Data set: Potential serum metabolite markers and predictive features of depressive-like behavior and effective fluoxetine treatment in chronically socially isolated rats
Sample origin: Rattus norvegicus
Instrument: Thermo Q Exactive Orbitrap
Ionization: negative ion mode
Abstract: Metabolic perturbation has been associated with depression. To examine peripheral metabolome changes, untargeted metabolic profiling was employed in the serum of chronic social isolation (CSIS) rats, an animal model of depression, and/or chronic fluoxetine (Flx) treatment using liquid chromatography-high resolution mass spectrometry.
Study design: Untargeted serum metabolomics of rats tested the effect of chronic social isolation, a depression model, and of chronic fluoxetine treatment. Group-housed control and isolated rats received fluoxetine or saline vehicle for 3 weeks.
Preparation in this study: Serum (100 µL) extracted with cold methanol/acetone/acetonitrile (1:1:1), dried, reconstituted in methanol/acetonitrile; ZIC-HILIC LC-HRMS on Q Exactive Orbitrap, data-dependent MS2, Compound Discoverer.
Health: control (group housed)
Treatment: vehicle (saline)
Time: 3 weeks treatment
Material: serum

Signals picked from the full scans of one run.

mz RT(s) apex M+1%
178.8160 1420 9.7e3 -
75.0090 1424 3.5e5 -
129.0570 1424 2.8e5 -
118.9054 1424 2.3e5 -
116.9084 1424 2.2e5 -
89.0340 1430 3.4e4 -
201.0387 1440 8.1e4 -
146.9400 1447 3.4e5 -
122.0261 1447 1.1e5 -
135.0311 1447 3.0e4 -
337.0127 1447 1.1e4 -
75.0090 1450 3.5e5 -
186.9152 1450 1.7e4 -
178.9784 1450 1.5e4 -
222.8917 1450 1.3e4 -
89.0095 1450 1.2e4 -
86.0002 1454 1.4e5 -
168.8372 1454 1.3e5 -
174.8298 1454 3.7e4 -
129.0206 1454 1.9e4 -
224.8886 1454 1.7e4 -
176.8268 1454 1.4e4 -
193.8400 1454 1.3e4 -
188.9125 1454 1.3e4 -
198.9233 1454 1.0e4 -
154.9339 1454 9.1e3 -
164.0476 1454 9.0e3 -
126.9372 1457 5.6e5 -
118.9054 1457 2.6e5 -
116.9085 1457 2.4e5 -
170.8342 1457 1.8e5 6
120.9025 1457 7.9e4 -
73.9708 1457 7.0e4 -
90.0195 1457 5.5e4 -
145.0518 1457 4.0e4 -
89.0164 1457 4.0e4 -
84.9912 1457 3.3e4 -
134.8763 1457 1.2e4 -
180.8629 1457 1.1e4 -
136.8733 1457 9.7e3 -
191.8433 1457 9.6e3 -
103.0412 1460 4.8e5 -
131.0725 1460 9.9e4 -
197.8528 1460 1.4e4 -
95.0258 1460 1.2e4 -
103.9529 1460 9.3e3 -
199.8505 1460 9.2e3 -
128.0543 1460 8.8e3 -
89.0473 1464 4.9e4 -
89.0350 1464 2.7e4 -
195.8558 1464 1.3e4 -
89.0428 1464 1.3e4 -
121.0723 1464 9.5e3 -
89.0341 1470 3.2e4 -
112.9910 1470 1.3e4 -
86.0002 1477 1.3e5 -
89.0279 1480 1.8e5 -
89.0017 1480 3.3e4 -
224.9997 1480 2.4e4 -
77.0156 1480 1.7e4 -
146.9623 1480 1.7e4 -
160.0229 1480 1.1e4 -
170.9452 1480 9.3e3 -
75.0090 1484 3.5e5 -
89.0475 1484 5.6e4 -
229.9526 1484 1.1e4 -
126.9372 1490 4.5e5 -
146.9398 1490 3.6e5 -
116.9085 1490 2.2e5 -
89.0464 1490 3.5e4 -
129.0207 1490 1.9e4 -
146.0259 1490 8.9e3 -
89.0340 1493 3.1e4 -
61.9883 1497 5.0e5 -
129.0570 1497 2.7e5 -
101.9529 1497 8.5e3 -
189.9324 1500 8.7e4 -
145.9429 1500 3.6e4 -
160.8431 1503 5.5e5 -
66.0097 1503 4.9e4 -
89.0349 1507 3.8e4 -
177.0129 1510 9.7e3 -
101.0254 1513 1.3e5 -
89.0154 1513 3.9e4 -
86.0002 1520 1.7e5 -
159.8706 1520 2.6e4 -
155.8753 1523 2.1e5 -
157.8731 1523 1.0e5 -
185.8461 1523 5.1e4 -
89.0477 1523 4.9e4 -
89.0355 1523 2.4e4 -
221.0127 1523 1.1e4 -
176.8181 1523 8.8e3 -
129.0206 1530 1.9e4 -
292.9865 1537 1.3e4 -
183.8490 1540 6.4e4 -
120.9025 1540 5.7e4 -
368.9499 1540 1.2e4 -
88.9889 1540 9.3e3 -
75.0090 1544 3.2e5 -
